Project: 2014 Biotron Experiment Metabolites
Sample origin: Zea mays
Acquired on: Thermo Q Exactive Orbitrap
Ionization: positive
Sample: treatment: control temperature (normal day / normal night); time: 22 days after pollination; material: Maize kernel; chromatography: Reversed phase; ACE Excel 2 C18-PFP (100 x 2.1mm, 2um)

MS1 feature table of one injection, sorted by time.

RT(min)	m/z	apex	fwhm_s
0.04	135.1208	4.2e5	2
0.04	71.0374	3.4e5	2
0.04	87.0448	2.6e5	2
0.04	95.0246	2.2e5	2
0.04	81.0401	1.8e5	2
0.04	80.0332	1.6e5	3
0.04	94.0424	1.2e5	4
0.04	135.0472	9.7e4	2
0.05	174.0902	4.7e5	2
0.05	135.1133	1.4e5	2
0.05	106.0531	5.3e5	2
0.05	179.0928	5.3e5	2
0.05	123.0446	3.2e5	5
0.05	94.0775	2.5e5	2
0.05	161.1365	2.1e5	3
0.05	152.1060	2.0e5	2
0.05	104.0374	2.0e5	2
0.05	135.0457	1.8e5	2
0.05	159.0666	1.6e5	2
0.05	188.1056	1.0e5	2
0.05	94.0339	9.8e4	1
0.05	82.0452	8.9e4	2
0.05	173.0823	8.7e4	2
0.05	81.0649	8.5e4	2
0.05	177.1029	8.3e4	2
0.05	161.0392	8.0e4	2
0.06	108.0562	9.6e5	3
0.06	162.0793	6.3e5	2
0.07	140.0823	1.2e6	1
0.07	113.0716	1.1e6	1
0.07	102.0919	9.9e5	17
0.07	124.0237	9.7e5	2
0.07	122.0718	9.2e5	1
0.07	167.0933	9.2e5	1
0.07	121.0520	8.0e5	1
0.07	128.0705	6.7e5	2
0.07	74.0974	6.1e5	1
0.07	115.0508	6.0e5	19
0.07	123.0933	5.8e5	2
0.07	136.0872	5.7e5	3
